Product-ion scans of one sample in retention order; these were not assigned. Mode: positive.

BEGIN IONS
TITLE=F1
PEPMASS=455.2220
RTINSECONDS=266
135.0896 8
153.0851 8
175.1384 8
176.0423 8
177.1123 5
189.0490 6
205.1231 5
207.0575 6
215.0916 4
219.1010 8
229.1342 6
231.1301 3
232.0980 8
237.0751 4
244.1254 4
244.1453 7
245.1564 4
248.0872 6
251.0747 6
269.0677 5
275.0797 4
277.1000 7
296.2259 6
303.1177 8
342.1403 5
344.2299 4
353.1681 3
361.2412 3
395.9854 7
453.2051 6
453.2471 12
453.3211 5
455.2264 100
END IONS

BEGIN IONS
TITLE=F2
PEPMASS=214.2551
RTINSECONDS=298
113.0963 13
177.0469 12
195.1401 6
214.2559 100
END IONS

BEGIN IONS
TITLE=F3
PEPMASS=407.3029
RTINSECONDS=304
93.0718 38
101.0850 28
115.0775 100
117.0935 31
134.1037 22
141.9503 7
157.1200 70
172.0886 40
175.1217 41
183.1460 11
193.1225 28
193.1474 20
211.0941 22
215.1611 26
216.1418 22
223.0901 18
229.1130 31
249.1505 18
251.1825 15
263.1668 11
274.2122 28
275.1975 28
277.2188 20
290.9938 8
300.0678 21
303.0060 20
339.0870 27
345.1377 28
348.1676 40
349.0881 31
359.2225 34
370.2153 17
370.8976 27
387.1701 30
389.2195 37
405.2267 56
END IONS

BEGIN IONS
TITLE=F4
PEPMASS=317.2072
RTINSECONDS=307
161.1267 8
167.1072 9
169.1008 5
201.1079 8
217.0449 6
227.1758 11
235.1703 13
259.1565 17
271.1992 14
274.1743 8
283.1524 10
299.2332 11
300.2805 6
315.1765 12
317.2112 100
END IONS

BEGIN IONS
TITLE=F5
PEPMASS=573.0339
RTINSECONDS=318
120.9547 9
124.9990 19
125.0985 8
133.0819 16
153.0830 11
154.9344 7
169.0268 100
170.0377 14
177.1119 16
201.0083 32
209.1488 10
235.1687 9
247.0240 9
266.9956 16
277.0086 13
279.1972 8
289.1426 83
311.1355 10
321.0369 12
322.0365 12
343.0080 16
347.2691 10
351.2261 10
398.2325 10
409.1319 10
417.2779 9
419.0132 11
421.0377 16
427.2324 13
443.2517 10
474.3638 8
495.0264 15
497.0172 16
555.2851 12
571.0280 18
573.0277 35
END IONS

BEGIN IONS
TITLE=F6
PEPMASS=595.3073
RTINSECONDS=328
123.0830 12
145.1213 13
157.0958 8
175.1137 7
187.1086 7
211.0925 8
252.1323 7
279.2234 7
291.1480 9
295.1946 7
303.1598 7
311.1153 9
319.1423 7
327.2076 11
337.0998 16
337.2702 21
356.0156 7
358.1559 11
361.1977 11
404.4139 7
407.2054 12
408.2123 12
411.0241 7
421.2266 8
423.1935 8
436.2426 12
437.2136 10
441.2458 8
449.1967 7
456.3176 10
463.2903 10
496.1364 7
544.3829 8
593.3324 36
593.3911 13
595.3076 100
END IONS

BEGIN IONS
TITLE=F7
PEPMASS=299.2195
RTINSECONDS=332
85.0849 3
96.0911 4
113.1001 3
163.1118 3
240.2303 3
257.1217 3
257.2476 4
263.2375 3
264.2057 2
276.2691 2
279.2055 3
280.1872 2
282.0514 2
282.2789 21
283.0846 3
283.2764 2
285.1314 1
293.0965 1
299.2186 100
END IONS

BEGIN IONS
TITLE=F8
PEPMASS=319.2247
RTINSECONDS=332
173.0961 9
195.1274 10
201.0248 9
245.1267 15
277.1797 9
279.2292 8
281.2519 10
291.1885 11
301.2213 13
304.2843 6
317.2191 10
319.2232 100
END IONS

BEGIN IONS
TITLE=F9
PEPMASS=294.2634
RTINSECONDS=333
89.0571 7
127.1431 8
151.0950 56
166.0963 8
185.1350 8
215.1987 7
233.1948 8
256.0857 8
275.1736 7
275.2017 6
277.2377 100
END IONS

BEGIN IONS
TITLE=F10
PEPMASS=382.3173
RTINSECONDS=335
89.0591 10
117.0920 4
157.0536 5
162.1053 6
163.1058 4
171.1710 4
177.1140 16
177.1629 4
195.1252 7
213.1648 4
215.1429 7
215.1972 14
239.1487 15
240.1479 4
244.1069 5
267.1702 5
281.1769 4
281.2263 4
321.2660 7
328.0651 3
363.2680 4
365.2872 100
366.1338 5
366.3000 18
367.3148 4
382.3196 18
END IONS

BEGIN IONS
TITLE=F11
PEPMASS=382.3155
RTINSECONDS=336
85.0998 3
89.0582 15
116.9872 5
121.1029 5
125.1332 4
133.0820 8
134.0856 6
151.0992 5
165.0770 7
171.1693 4
177.1183 8
195.1324 5
196.0622 6
215.1958 5
216.2018 5
221.1390 10
239.1459 20
240.1545 10
260.2282 4
305.2065 5
321.2585 3
354.1972 3
365.1550 4
365.2924 100
366.2950 7
382.3109 27
END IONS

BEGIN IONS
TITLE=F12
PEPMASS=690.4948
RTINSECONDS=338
95.0494 8
110.1072 7
133.0855 13
134.0914 6
165.0949 5
177.1139 22
201.1272 8
209.1258 5
211.1322 5
215.1382 7
215.1956 9
216.2039 6
221.1387 16
239.1703 5
249.1079 5
258.2873 7
273.1535 7
275.1260 5
277.1442 7
283.1781 5
309.1632 4
319.1211 5
335.2214 5
368.2108 5
371.2223 5
378.2715 5
451.1417 7
529.3149 6
537.8217 5
586.4248 6
593.3095 5
653.4000 5
673.4778 18
674.4946 7
688.4567 5
690.5001 100
END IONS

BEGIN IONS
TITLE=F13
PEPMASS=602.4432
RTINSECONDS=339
84.0924 6
117.0955 8
127.1460 22
133.0883 30
134.0845 12
165.0918 8
175.0896 10
177.1251 6
189.1082 12
199.1655 7
227.1281 42
239.1489 7
259.2217 10
260.2284 6
263.0842 6
316.2029 7
339.2346 6
347.1781 6
361.0945 6
369.1983 7
397.2238 7
399.2365 56
402.2701 6
415.2422 14
428.3036 7
435.3360 7
441.2764 11
459.2758 10
501.2448 10
517.3124 9
569.3392 15
570.3069 7
585.4178 33
586.4193 12
599.3848 8
602.4485 100
END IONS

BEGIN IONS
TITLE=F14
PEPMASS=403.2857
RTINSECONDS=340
111.0433 7
113.9658 11
134.0384 10
134.0952 4
151.1084 5
177.1261 6
195.1144 8
211.1316 7
221.0607 9
234.2230 10
237.1628 6
249.1098 7
254.1484 8
258.2807 7
278.1549 9
283.1980 5
307.2460 6
317.1960 5
343.2209 8
385.2603 6
387.2408 8
393.7459 14
401.2305 4
401.2620 28
401.3416 5
403.2846 100
END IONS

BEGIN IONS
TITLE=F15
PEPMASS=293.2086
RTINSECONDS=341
95.0497 11
151.1130 26
177.1283 23
201.1373 13
237.1122 8
252.9330 7
269.9427 9
275.1982 12
277.2266 10
282.1845 7
291.1879 19
293.2072 100
END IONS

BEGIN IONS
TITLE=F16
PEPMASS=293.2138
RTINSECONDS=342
83.0497 7
95.0839 11
111.0491 10
120.0853 10
125.1003 10
131.0895 7
151.1104 11
161.0923 8
189.0843 7
203.1072 9
233.1553 7
260.1622 2
275.2056 4
277.2074 6
293.2115 100
END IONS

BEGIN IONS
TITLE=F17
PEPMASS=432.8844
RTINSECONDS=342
93.0727 21
98.9834 55
123.0765 19
161.1305 24
172.9460 16
177.0559 19
185.0938 25
208.9516 24
210.9438 15
215.1407 17
222.9694 13
223.1012 16
228.9599 19
235.1071 26
243.1656 22
247.1841 22
253.1257 23
259.1585 16
261.1752 26
277.0065 18
287.1887 23
309.2189 16
320.9175 31
322.9105 21
349.1353 13
351.1198 14
367.1420 58
368.1424 39
369.1505 17
386.1786 13
389.1966 13
395.2498 19
405.1598 100
406.1519 16
423.1783 26
430.8946 24
END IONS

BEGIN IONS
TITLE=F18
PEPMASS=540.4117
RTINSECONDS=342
99.0802 21
125.0927 25
133.0859 27
135.1178 24
149.0956 27
149.1306 32
157.1225 37
175.1281 44
184.0709 25
191.0918 33
195.1655 19
210.1578 33
215.1642 19
216.1683 22
223.1472 25
227.0848 22
233.1701 39
245.9430 30
249.1473 26
295.1530 21
305.1964 20
351.1393 23
357.2481 22
371.1427 27
378.2112 25
389.2678 21
453.3363 22
453.9501 21
498.3917 28
507.3562 31
520.8696 28
521.3099 20
521.3422 25
523.3842 20
524.3696 20
540.4084 100
END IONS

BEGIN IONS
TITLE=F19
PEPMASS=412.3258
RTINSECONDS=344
103.0527 18
109.1015 4
143.8957 3
147.1181 6
149.0202 7
149.0927 4
159.0751 6
161.1279 5
183.9707 3
191.1772 1
211.2056 4
239.1446 4
276.1682 4
277.2156 1
300.1962 18
320.2591 16
321.2342 4
336.1443 4
339.2583 2
343.2190 5
363.2686 5
376.9003 7
393.2260 4
410.3296 3
412.3212 100
END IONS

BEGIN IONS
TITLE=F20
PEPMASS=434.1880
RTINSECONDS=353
127.0804 9
133.0950 13
200.1477 12
209.1291 11
211.1765 12
223.1294 15
225.1535 7
229.1493 10
241.1485 20
243.1590 18
261.1848 7
273.1584 17
275.1304 14
287.1909 46
292.0955 11
297.2397 10
305.2034 14
313.1949 18
315.2388 15
321.1359 8
329.2025 14
331.2133 29
350.2369 6
363.2406 12
373.2451 8
387.2917 9
393.1506 12
402.4437 9
409.1596 6
411.1714 100
412.1773 26
413.1697 16
416.2783 7
419.2444 11
429.1911 16
432.3581 10
END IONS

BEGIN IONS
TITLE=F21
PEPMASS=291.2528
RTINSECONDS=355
86.1052 8
89.0606 26
119.0843 10
133.0873 41
134.0906 12
146.9371 3
151.0970 100
152.0894 9
171.0692 4
173.1269 10
230.0029 5
247.1156 5
247.2281 7
273.2064 9
275.2621 12
287.0390 12
291.2494 66
END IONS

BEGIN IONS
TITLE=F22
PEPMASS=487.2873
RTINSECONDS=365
99.1165 4
112.0831 3
117.0932 4
118.0944 3
133.0863 10
177.1125 7
213.0504 4
239.1497 21
240.1517 4
257.2456 4
407.3386 100
408.3413 42
409.3379 7
419.1792 5
470.3089 3
485.3098 3
END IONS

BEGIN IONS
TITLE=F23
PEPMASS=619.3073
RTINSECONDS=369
133.0857 4
149.0240 2
177.1100 2
193.0446 3
223.1501 1
227.1308 2
228.9149 3
239.0806 2
245.9433 1
264.9303 2
266.9285 2
267.9438 2
269.9357 3
274.9387 2
276.1281 1
287.9399 2
289.9389 2
290.9315 1
331.9538 2
351.9452 1
352.9456 3
393.9750 4
413.9878 2
415.9709 3
455.9929 4
476.0029 2
477.9944 3
499.3577 12
500.3581 2
500.3869 2
539.3522 3
540.0062 9
558.0314 2
617.3755 2
617.4393 2
619.3096 100
END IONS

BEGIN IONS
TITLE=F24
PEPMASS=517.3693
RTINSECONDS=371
89.0584 3
113.0565 3
192.1132 2
196.9878 2
200.0760 4
207.1470 4
208.1432 2
219.1185 4
219.2227 2
227.2112 4
239.1265 2
248.1979 1
249.1489 2
267.1228 3
277.2152 2
283.1765 3
294.2062 3
299.1131 2
306.1313 4
307.2551 3
321.2519 2
346.1620 5
374.2134 1
395.1761 3
458.2577 2
469.1606 2
481.2701 3
485.3277 2
497.3344 2
499.2643 2
501.3097 3
515.3122 6
515.3662 16
517.3712 100
END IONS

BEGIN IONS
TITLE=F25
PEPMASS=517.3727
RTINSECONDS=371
85.1072 6
133.0870 5
149.0239 5
151.0158 2
191.1400 5
203.1815 4
225.1412 5
231.2054 3
242.0767 3
245.1483 4
259.1742 5
265.1588 2
281.7148 1
283.1742 3
301.2015 4
312.1646 2
326.2220 4
327.1872 1
331.9511 3
348.2101 3
350.1858 3
371.2242 2
423.2917 3
431.2746 2
431.3212 3
437.2964 2
482.3528 3
498.3828 5
499.2745 2
499.3760 2
500.3524 3
514.3443 3
515.3057 5
515.3628 19
517.3689 100
END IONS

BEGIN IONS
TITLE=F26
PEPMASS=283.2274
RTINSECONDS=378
137.1308 61
161.1339 46
169.1588 49
170.1318 92
179.1785 74
181.1626 45
194.1663 69
219.2102 42
243.1303 87
249.0913 56
263.2379 100
263.9600 48
264.2358 39
265.2422 69
281.2506 52
END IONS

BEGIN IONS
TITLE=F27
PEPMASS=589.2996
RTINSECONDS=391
80.0572 4
115.0727 4
117.0964 6
133.0815 15
139.1123 5
165.1093 6
175.0956 4
177.1173 6
191.1067 3
211.0893 6
227.2053 4
247.2070 5
281.0185 4
283.1845 4
283.2625 12
311.2322 5
327.1958 7
331.2024 4
399.2312 4
441.3027 3
442.2900 6
459.3865 5
469.3450 10
470.1770 4
495.2972 4
509.3465 4
509.4135 12
517.2865 4
528.9977 4
530.3496 4
571.3171 3
573.4072 7
586.3942 4
587.3765 6
587.5045 4
589.3015 100
END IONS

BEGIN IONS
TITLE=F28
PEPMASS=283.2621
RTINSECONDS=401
152.1489 98
225.1466 62
263.1653 100
END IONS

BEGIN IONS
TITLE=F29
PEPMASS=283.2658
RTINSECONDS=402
219.2077 11
223.0508 12
255.2587 4
264.9868 19
283.2632 100
END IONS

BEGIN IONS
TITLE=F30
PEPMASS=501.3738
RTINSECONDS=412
95.0844 10
125.1229 8
141.1613 5
149.1300 6
173.0828 6
175.1178 7
175.1387 9
177.1113 7
182.1186 6
223.0546 4
227.1368 7
261.2273 5
273.1734 4
281.0327 5
291.1979 5
293.2057 4
301.0723 5
308.3174 7
311.0708 6
317.2477 6
334.1797 8
338.1394 7
347.2221 6
349.2657 10
355.2886 8
357.2415 5
379.2966 4
396.2216 5
412.1712 7
415.2438 9
451.3132 5
454.1971 4
481.3259 4
498.4104 5
499.3703 11
501.3750 100
END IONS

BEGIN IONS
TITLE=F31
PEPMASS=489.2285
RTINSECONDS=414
95.0549 24
101.0581 17
105.0690 95
106.0716 24
125.0903 11
176.1146 5
179.1409 18
191.0687 13
211.0444 8
220.0960 4
247.1739 11
249.1087 8
250.1052 12
264.0902 13
265.1038 11
288.1482 12
300.2379 12
350.2485 11
369.1679 7
375.1691 9
383.1511 20
384.1513 6
389.2585 11
392.3295 9
421.3506 5
430.2019 11
450.3200 11
459.2737 10
461.2851 9
469.4018 12
487.2190 4
487.2800 8
487.3569 100
489.2275 14
END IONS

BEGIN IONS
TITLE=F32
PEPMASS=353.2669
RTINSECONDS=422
83.0867 13
113.0744 12
117.0678 7
135.0915 11
149.1303 9
193.1899 14
201.0959 12
212.1978 9
219.2228 11
246.1925 12
295.2750 12
313.2949 25
331.2985 32
331.7964 4
332.3074 18
335.3110 9
336.3038 13
349.3081 19
351.2855 12
353.2703 100
END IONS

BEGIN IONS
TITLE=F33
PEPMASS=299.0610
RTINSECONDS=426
95.0822 6
121.0969 7
192.9729 11
208.0255 4
208.0512 9
209.0389 12
227.0194 10
239.2320 20
256.2554 13
257.2640 24
267.0034 12
268.9991 7
281.0545 8
283.0275 46
285.0287 9
297.2917 7
299.0595 100
END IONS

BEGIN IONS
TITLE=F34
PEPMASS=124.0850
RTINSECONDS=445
124.0346 11
124.0872 100
124.2736 2
END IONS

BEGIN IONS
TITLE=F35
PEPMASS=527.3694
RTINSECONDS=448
98.9824 17
109.0638 22
117.0896 38
133.1088 17
145.1228 98
165.0547 28
179.1070 22
179.1888 21
193.1200 27
211.1280 22
221.1172 14
237.1089 21
243.1056 20
247.2439 17
251.1234 16
274.1650 22
275.2061 16
279.2054 16
284.1885 13
311.3022 96
312.2960 32
333.1822 15
337.3208 18
369.2208 15
387.2161 52
388.2158 25
393.2524 26
401.2630 22
440.3314 15
443.3717 20
455.3308 13
471.3284 13
485.2975 14
507.3802 18
525.3488 18
527.3754 100
END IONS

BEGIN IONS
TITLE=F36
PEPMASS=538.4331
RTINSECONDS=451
89.0549 4
133.0835 12
177.1116 7
221.1411 5
283.2625 100
284.2666 17
285.2617 3
327.2087 5
521.4014 20
522.4070 4
535.3723 3
538.4351 17
END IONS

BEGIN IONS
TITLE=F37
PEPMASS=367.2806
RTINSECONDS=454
166.0518 5
213.1266 3
227.1711 3
235.1363 4
238.1211 3
250.1519 4
273.1483 3
293.2126 3
305.2802 5
306.2922 4
307.1410 4
319.1845 5
333.2803 3
345.2111 3
351.2863 3
363.2032 2
365.1632 6
365.2754 5
365.3895 3
367.2808 100
END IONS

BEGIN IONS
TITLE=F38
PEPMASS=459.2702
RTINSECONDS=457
87.0401 3
127.1076 2
129.0885 4
149.0254 2
171.0011 3
175.1496 2
181.0830 3
181.1623 4
182.1294 2
185.1153 8
186.1195 2
188.1315 2
196.1262 2
206.1959 3
243.0923 2
266.2286 2
307.2602 2
309.1867 2
311.2198 3
333.1288 4
334.1254 2
341.3028 4
360.2480 2
366.4055 2
372.3303 2
399.3059 2
400.2944 2
423.3551 3
438.3444 2
441.3511 2
443.3917 2
443.4323 3
456.2768 5
457.2383 2
457.2946 23
459.2706 100
END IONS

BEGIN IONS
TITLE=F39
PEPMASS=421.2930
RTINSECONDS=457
89.0568 16
133.0860 26
149.1291 15
151.1477 18
165.1714 9
182.0807 13
195.1188 18
200.1560 18
229.1935 10
239.1373 8
261.2701 9
266.1030 9
299.2986 25
321.1393 10
362.3374 14
363.1198 11
363.3392 12
390.2715 16
402.3062 9
405.3565 100
405.8611 5
406.3618 14
419.2010 9
419.2357 11
419.3631 15
421.2965 100
END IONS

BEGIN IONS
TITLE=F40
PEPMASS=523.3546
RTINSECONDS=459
93.0730 5
157.1211 3
165.0859 3
169.0451 3
175.1111 4
188.1549 3
191.1013 4
195.1368 3
201.1739 4
203.1825 4
211.0912 7
217.1503 3
245.1391 5
267.1212 3
281.1821 4
293.2107 3
301.1430 4
309.1798 5
309.2772 2
311.2934 8
315.2971 3
337.1625 2
349.3140 3
373.3272 3
377.3064 4
423.2221 3
429.3131 3
441.3517 39
442.3552 10
443.3563 3
448.3357 4
479.3389 3
505.3751 3
507.4072 6
521.3468 10
523.3595 100
END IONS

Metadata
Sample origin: Homo sapiens
Acquired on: maXis
Preparation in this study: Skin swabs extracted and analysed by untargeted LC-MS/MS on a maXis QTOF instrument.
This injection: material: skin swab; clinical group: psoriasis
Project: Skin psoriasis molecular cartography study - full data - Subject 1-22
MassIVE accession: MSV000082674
